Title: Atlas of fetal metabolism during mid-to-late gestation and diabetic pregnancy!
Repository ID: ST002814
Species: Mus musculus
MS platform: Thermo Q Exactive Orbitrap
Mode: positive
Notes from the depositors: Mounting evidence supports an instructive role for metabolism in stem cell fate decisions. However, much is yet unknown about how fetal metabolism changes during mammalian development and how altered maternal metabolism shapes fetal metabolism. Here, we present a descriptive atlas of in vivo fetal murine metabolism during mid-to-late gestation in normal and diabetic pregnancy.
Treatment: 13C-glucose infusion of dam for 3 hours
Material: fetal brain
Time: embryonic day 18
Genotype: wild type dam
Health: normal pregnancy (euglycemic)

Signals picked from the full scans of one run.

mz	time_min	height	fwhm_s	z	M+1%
394.351	22.84	2.2e4	20	-	-
438.377	22.84	2.1e4	20	-	-
313.189	22.84	2.0e4	20	-	-
316.283	22.84	1.9e4	30	-	-
227.200	22.84	1.9e4	26	-	-
166.086	22.84	1.8e4	30	-	-
350.325	22.84	1.8e4	16	-	-
418.891	22.84	1.7e4	165	-	-
126.052	22.84	1.6e4	20	-	-
296.050	22.84	1.6e4	47	-	-
299.257	22.84	1.5e4	23	-	-
242.211	22.84	1.5e4	20	-	-
246.195	22.84	1.5e4	16	-	-
452.393	22.84	1.4e4	13	-	-
234.206	22.84	1.3e4	206	-	-
408.367	22.84	1.3e4	16	-	-
364.340	22.84	1.2e4	13	-	-
378.899	22.84	1.2e4	26	-	-
450.009	22.84	1.2e4	20	-	-
268.190	22.84	1.0e4	23	-	-
421.172	22.84	1.0e4	34	-	-
283.224	22.84	9.8e3	16	-	-
373.944	22.84	9.2e3	85	-	-
370.981	22.84	9.2e3	44	-	-
137.132	22.84	9.1e3	255	-	-
149.023	22.89	1.6e5	23	1	9
290.268	22.89	1.3e5	23	1	17
447.913	22.89	1.0e5	16	-	-
449.910	22.89	8.4e4	16	-	-
278.210	22.89	8.1e4	20	1	17
212.086	22.89	8.0e4	54	-	-
430.886	22.89	7.7e4	16	-	-
212.127	22.89	7.0e4	30	-	-
432.884	22.89	6.9e4	16	-	-
205.085	22.89	5.9e4	23	-	-
445.916	22.89	5.4e4	16	-	-
327.007	22.89	5.4e4	26	-	-
295.237	22.89	5.0e4	20	-	-
272.257	22.89	4.9e4	23	-	-
330.169	22.89	4.8e4	23	-	-
428.889	22.89	4.1e4	16	-	-
451.907	22.89	3.8e4	16	-	-
214.179	22.89	3.7e4	23	-	-
244.226	22.89	3.0e4	20	-	-
258.205	22.89	3.0e4	23	-	-
300.289	22.89	2.9e4	20	-	-
288.252	22.89	2.8e4	20	-	-
256.226	22.89	2.6e4	20	-	-
381.296	22.89	2.6e4	16	-	-
434.880	22.89	2.6e4	16	-	-
231.116	22.89	2.6e4	43	-	-
423.247	22.89	2.5e4	23	-	-
353.265	22.89	2.4e4	16	-	-
353.206	22.89	2.4e4	30	-	-
212.108	22.89	2.3e4	207	-	-
267.205	22.89	2.3e4	16	-	-
222.148	22.89	2.0e4	16	-	-
177.127	22.89	1.9e4	20	-	-
226.179	22.89	1.9e4	20	-	-
230.210	22.89	1.7e4	16	-	-
240.195	22.89	1.7e4	13	-	-
255.231	22.89	1.7e4	23	-	-
161.096	22.89	1.7e4	23	-	-
310.200	22.89	1.7e4	23	-	-
249.185	22.89	1.6e4	20	-	-
232.190	22.89	1.6e4	26	-	-
545.997	22.89	1.5e4	23	-	-
306.299	22.89	1.5e4	16	-	-
212.111	22.89	1.5e4	81	-	-
328.201	22.89	1.5e4	20	-	-
193.158	22.89	1.4e4	26	-	-
283.262	22.89	1.3e4	20	-	-
482.403	22.89	1.2e4	26	-	-
234.185	22.89	1.2e4	20	-	-
91.054	22.89	1.2e4	23	-	-
270.278	22.89	1.2e4	27	-	-
316.187	22.89	1.1e4	16	-	-
241.216	22.89	1.1e4	37	-	-
239.127	22.89	1.0e4	13	-	-
251.127	22.89	9.1e3	30	-	-
257.247	22.89	9.0e3	13	-	-
236.073	22.95	1.5e5	26	1	13
238.179	22.95	1.2e5	20	1	13
117.070	22.95	1.0e5	23	-	-
250.179	22.95	9.1e4	20	1	17
256.058	22.95	5.5e4	172	-	-
405.198	22.95	5.3e4	26	1	19
200.200	22.95	4.4e4	20	-	-
200.164	22.95	4.3e4	26	-	-
186.185	22.95	3.5e4	20	-	-
406.221	22.95	3.5e4	26	1	27
212.081	22.95	2.9e4	213	-	-
330.216	22.95	2.6e4	23	-	-
211.169	22.95	2.6e4	26	-	-
680.478	22.95	2.5e4	23	-	-
214.216	22.95	2.4e4	13	-	-
355.367	22.95	2.4e4	16	-	-
216.195	22.95	2.4e4	20	-	-
198.185	22.95	2.2e4	20	-	-
384.220	22.95	2.1e4	26	-	-
251.175	22.95	2.0e4	16	-	-
219.098	22.95	2.0e4	20	-	-
336.325	22.95	1.9e4	20	-	-
261.159	22.95	1.8e4	26	-	-
375.936	22.95	1.7e4	33	-	-
286.273	22.95	1.7e4	16	-	-
144.138	22.95	1.5e4	88	-	-
224.200	22.95	1.5e4	16	-	-
286.200	22.95	1.5e4	26	-	-
262.237	22.95	1.4e4	20	-	-
182.117	22.95	1.3e4	30	-	-
170.153	22.95	1.3e4	37	-	-
91.054	22.95	1.3e4	23	-	-
284.196	22.95	1.2e4	30	-	-
201.184	22.95	1.2e4	13	-	-
208.169	22.95	1.1e4	13	-	-
310.309	22.95	1.1e4	13	-	-
257.221	22.95	1.1e4	20	-	-
188.164	22.95	1.1e4	37	-	-
253.190	22.95	1.1e4	13	-	-
223.168	22.95	1.1e4	26	-	-
388.210	22.95	1.0e4	20	-	-
221.017	22.95	1.0e4	186	-	-
179.106	22.95	1.0e4	44	-	-
155.117	22.95	9.9e3	26	-	-
155.143	22.95	8.3e3	127	-	-
249.195	23.00	1.1e5	23	1	16
256.263	23.00	1.0e5	16	1	17
181.133	23.00	4.8e4	20	-	-
219.047	23.00	4.2e4	23	-	-
151.086	23.00	4.2e4	23	-	-
220.169	23.00	3.9e4	16	-	-
172.169	23.00	3.8e4	23	-	-
210.185	23.00	3.7e4	23	-	-
190.957	23.00	3.6e4	23	-	-
188.957	23.00	3.4e4	23	-	-
297.159	23.00	2.8e4	23	-	-
180.101	23.00	2.4e4	30	-	-
242.247	23.00	2.3e4	16	-	-
225.195	23.00	2.0e4	20	-	-
241.085	23.00	2.0e4	23	-	-
336.179	23.00	1.9e4	23	-	-
284.294	23.00	1.8e4	20	-	-
335.156	23.00	1.8e4	26	-	-
165.102	23.00	1.8e4	23	-	-
194.153	23.00	1.6e4	48	-	-
230.117	23.00	1.6e4	23	-	-
433.355	23.00	1.6e4	20	-	-
174.148	23.00	1.5e4	30	-	-
156.138	23.00	1.5e4	26	-	-
327.077	23.00	1.4e4	13	-	-
226.122	23.00	1.3e4	17	-	-
154.122	23.00	1.3e4	26	-	-
163.075	23.00	1.3e4	30	-	-
149.059	23.00	1.2e4	33	-	-
299.304	23.00	1.1e4	40	-	-
146.117	23.00	1.1e4	54	-	-
164.107	23.00	9.2e3	20	-	-
119.085	23.00	9.1e3	30	-	-
168.138	23.00	8.2e3	85	-	-
146.980	23.06	1.0e5	80	-	-
169.133	23.06	7.4e4	30	-	-
112.087	23.06	6.4e4	80	-	-
236.200	23.06	2.3e4	13	-	-
250.987	23.06	1.6e4	13	-	-
162.091	23.06	1.6e4	20	-	-
164.970	23.06	1.2e4	121	-	-
179.117	23.06	1.0e4	31	-	-
220.132	23.11	1.0e5	20	1	14
202.122	23.11	9.0e4	17	1	13
132.076	23.11	2.3e4	110	-	-
147.076	23.11	2.0e4	124	-	-
181.169	23.11	1.9e4	17	-	-
195.185	23.11	1.8e4	17	-	-
195.113	23.11	1.4e4	24	-	-
139.123	23.11	1.0e4	14	-	-
400.886	23.11	7.7e3	75	-	-
158.096	23.16	2.8e4	24	-	-
226.158	23.16	2.2e4	17	-	-
138.066	23.16	1.7e4	52	-	-
313.320	23.16	9.0e3	17	-	-
219.148	23.16	9.0e3	64	-	-
218.211	23.22	7.1e4	20	1	13
122.060	23.22	4.5e4	31	-	-
144.080	23.22	2.1e4	17	-	-
171.088	23.22	5.0e3	21	-	-
234.090	23.22	4.9e3	29	-	-
184.169	23.28	2.2e4	37	-	-
186.952	23.28	1.6e4	153	-	-
198.054	23.28	9.9e3	18	-	-
143.070	23.28	4.6e3	32	-	-
212.131	23.34	1.4e4	32	-	-
224.907	23.40	5.6e3	108	-	-
136.112	23.46	9.4e3	39	-	-
298.345	23.46	6.3e3	47	-	-
178.986	23.52	5.0e4	143	-	-
171.053	23.52	5.8e3	51	-	-
151.032	23.52	5.2e3	21	-	-
270.314	23.58	8.6e3	43	-	-
217.081	23.58	4.7e3	79	-	-
183.992	23.64	4.3e3	61	-	-
200.967	23.76	2.8e4	168	-	-
210.028	23.76	1.7e4	129	-	-
181.996	23.76	9.8e3	119	-	-
194.005	23.76	6.9e3	137	-	-
198.008	23.76	6.2e3	126	-	-
170.997	23.76	5.3e3	87	-	-
215.138	23.76	4.0e3	25	-	-
81.017	23.76	3.8e3	40	-	-
242.283	23.82	2.4e4	54	1	18
214.252	23.82	2.0e4	65	-	-
180.981	23.82	2.0e4	146	-	-
366.072	23.82	5.7e3	115	-	-
373.023	23.82	4.9e3	69	-	-
126.022	23.82	4.8e3	58	-	-
183.077	23.82	4.0e3	40	-	-
178.122	23.89	3.9e3	18	-	-
246.169	23.89	3.9e3	43	-	-
193.001	23.94	1.1e5	140	-	-
154.990	23.94	7.1e4	36	-	-
216.978	23.94	7.9e3	168	-	-
212.024	23.94	7.0e3	122	-	-
196.994	23.94	6.0e3	87	-	-
209.012	23.94	5.5e3	115	-	-
216.941	23.94	4.8e3	80	-	-
237.185	23.94	3.5e3	25	-	-
207.017	24.00	1.6e4	112	-	-
202.963	24.00	1.0e4	154	-	-
85.051	24.00	4.7e3	22	-	-
139.987	24.00	4.6e3	54	-	-
185.128	24.00	4.3e3	40	-	-
229.179	24.00	4.0e3	25	-	-
141.127	24.00	3.8e3	54	-	-
169.001	24.06	1.4e4	125	-	-
322.035	24.06	5.3e3	94	-	-
225.195	24.06	4.8e3	33	-	-
183.017	24.06	4.6e3	79	-	-
82.053	24.06	4.2e3	40	-	-
211.096	24.06	3.9e3	15	-	-
194.997	24.12	4.4e4	133	-	-
196.012	24.12	1.5e4	143	-	-
171.172	24.12	9.2e3	90	-	-
391.959	24.12	6.6e3	158	-	-
269.210	24.12	4.6e3	47	-	-
127.075	24.12	4.4e3	25	-	-
222.169	24.12	4.2e3	58	-	-
187.143	24.12	3.8e3	40	-	-
214.983	24.18	1.9e4	175	-	-
244.262	24.18	5.5e3	25	-	-
137.025	24.18	3.9e3	36	-	-
212.177	24.24	2.9e4	54	-	-
212.010	24.24	1.2e4	43	-	-
198.148	24.24	4.6e3	76	-	-
324.143	24.36	4.9e3	101	-	-
212.116	24.49	9.2e3	36	-	-
171.103	24.49	5.8e3	51	-	-
361.210	24.49	4.4e3	72	-	-
268.153	24.49	3.9e3	47	-	-
361.174	24.49	3.7e3	25	-	-
218.109	24.54	3.8e3	22	-	-
140.070	24.54	3.7e3	29	-	-
371.314	24.61	4.1e3	75	-	-
230.130	24.73	5.4e3	44	-	-
225.184	24.85	5.7e3	256	-	-
211.143	24.85	4.7e3	223	-	-
468.387	24.85	4.3e3	65	-	-
143.070	24.85	3.9e3	36	-	-
212.173	24.91	1.7e4	18	-	-
194.153	24.91	1.0e4	50	-	-
394.044	24.91	6.1e3	227	-	-
170.081	24.91	4.6e3	69	-	-
138.091	24.91	4.1e3	115	-	-
258.278	24.96	6.0e3	64	-	-
185.128	24.96	4.2e3	18	-	-
421.320	24.96	4.0e3	68	-	-
409.243	25.03	6.8e3	175	-	-
230.117	25.03	5.0e3	150	-	-
294.132	25.03	4.2e3	40	-	-
225.195	25.03	3.9e3	32	-	-
135.080	25.09	4.4e3	119	-	-
117.091	25.09	3.8e3	32	-	-
212.133	25.14	8.7e3	25	-	-
241.144	25.14	4.5e3	75	-	-
309.179	25.14	4.0e3	68	-	-
315.148	25.20	6.0e3	219	-	-
323.168	25.20	5.0e3	200	-	-
199.096	25.20	4.4e3	75	-	-
242.138	25.20	3.7e3	32	-	-
212.136	25.26	1.1e4	36	-	-
199.132	25.26	5.6e3	129	-	-
218.110	25.26	4.7e3	43	-	-
195.137	25.26	4.4e3	32	-	-
242.174	25.26	3.9e3	36	-	-
212.128	25.32	2.5e4	50	-	-
116.107	25.32	5.0e3	144	-	-
410.182	25.32	4.7e3	32	-	-
237.185	25.32	4.3e3	43	-	-
319.165	25.32	4.2e3	83	-	-
230.247	25.38	6.0e4	43	1	15
341.217	25.38	6.3e3	172	-	-
327.076	25.38	5.9e3	137	-	-
251.126	25.38	5.5e3	81	-	-
526.429	25.38	5.4e3	125	-	-
241.178	25.38	5.2e3	75	-	-
331.172	25.38	5.1e3	50	-	-
243.194	25.38	5.0e3	161	-	-
342.168	25.38	4.8e3	64	-	-
129.091	25.38	4.3e3	32	-	-
119.085	25.38	3.9e3	85	-	-
212.174	25.44	2.1e4	21	-	-
366.209	25.44	5.1e3	252	-	-
247.226	25.44	4.9e3	151	-	-
211.096	25.44	4.5e3	39	-	-
192.138	25.44	4.5e3	78	-	-
188.164	25.44	4.1e3	25	-	-
171.120	25.50	8.8e3	124	-	-
212.117	25.50	8.8e3	49	-	-
171.053	25.50	7.1e3	85	-	-
209.153	25.50	5.7e3	158	-	-
226.122	25.50	4.8e3	28	-	-
304.298	25.56	1.5e4	49	-	-
91.055	25.56	6.2e3	53	-	-
223.168	25.56	5.3e3	175	-	-
306.299	25.56	4.0e3	32	-	-
171.104	25.62	6.7e3	43	-	-
212.059	25.68	2.2e4	92	-	-
122.096	25.68	4.2e3	36	-	-
426.162	25.74	4.3e3	28	-	-
408.367	25.80	4.9e3	167	-	-
515.985	25.80	4.6e3	28	-	-
164.091	25.80	4.6e3	49	-	-
319.165	25.85	4.8e3	39	-	-
202.216	25.91	2.2e4	46	-	-
242.283	25.91	4.1e3	28	-	-
228.268	25.97	8.6e3	85	-	-
212.114	25.97	6.8e3	42	-	-
173.128	25.97	4.9e3	21	-	-
424.185	25.97	4.7e3	39	-	-
224.090	25.97	4.6e3	42	-	-
254.149	25.97	4.5e3	46	-	-
232.039	25.97	4.3e3	35	-	-
170.153	26.03	5.5e3	116	-	-
136.112	26.03	5.3e3	149	-	-
124.039	26.03	4.2e3	25	-	-
194.153	26.09	7.7e3	63	-	-
195.137	26.09	4.0e3	32	-	-
490.978	26.15	6.4e3	28	-	-
225.195	26.15	4.3e3	60	-	-
212.131	26.21	1.9e4	28	-	-
260.148	26.21	4.3e3	39	-	-
171.105	26.27	6.5e3	133	-	-
229.126	26.32	4.7e3	60	-	-
422.183	26.38	4.9e3	74	-	-
199.096	26.44	5.1e3	32	-	-
199.132	26.44	4.0e3	63	-	-
91.054	26.50	6.5e3	42	-	-
139.075	26.50	5.4e3	273	-	-
240.135	26.50	4.3e3	24	-	-
239.128	26.56	5.5e3	248	-	-
299.159	26.56	5.4e3	49	-	-
213.195	26.56	4.9e3	49	-	-
309.179	26.56	4.6e3	112	-	-
254.149	26.56	4.6e3	18	-	-
174.185	26.56	4.4e3	24	-	-
245.210	26.56	4.2e3	39	-	-
171.106	26.62	5.5e3	60	-	-
472.207	26.62	4.6e3	21	-	-
137.024	26.62	4.3e3	73	-	-
186.221	26.68	4.0e4	172	-	-
214.216	26.68	7.0e3	60	-	-
205.143	26.68	5.6e3	224	-	-
468.387	26.73	5.1e3	105	-	-
158.190	26.79	3.6e4	77	-	-
200.236	26.79	1.1e4	70	-	-
187.224	26.85	5.4e3	84	-	-
268.153	26.85	4.8e3	35	-	-
230.117	26.85	4.7e3	41	-	-
177.085	26.85	4.5e3	81	-	-
269.210	26.91	4.5e3	28	-	-
212.115	26.96	9.1e3	76	-	-
212.179	27.02	1.9e4	21	-	-
212.120	27.02	8.5e3	38	-	-
283.102	27.02	4.5e3	24	-	-
116.107	27.02	4.5e3	52	-	-
241.179	27.02	4.5e3	87	-	-
237.184	27.02	4.1e3	35	-	-
154.990	27.08	9.4e3	28	-	-
212.125	27.14	2.5e4	24	-	-
153.050	27.19	4.6e3	63	-	-
212.057	27.25	2.5e4	35	-	-
224.127	27.25	5.0e3	41	-	-
199.096	27.25	4.5e3	34	-	-
212.177	27.31	3.9e4	118	-	-
170.081	27.36	4.2e3	14	-	-
257.061	27.42	5.5e3	42	-	-
424.361	27.42	5.3e3	227	-	-
294.132	27.42	4.4e3	52	-	-
143.070	27.42	4.3e3	21	-	-
171.105	27.48	5.9e3	24	-	-
81.017	27.54	4.6e3	28	-	-
177.085	27.60	3.9e3	14	-	-
212.065	27.77	1.3e4	55	-	-
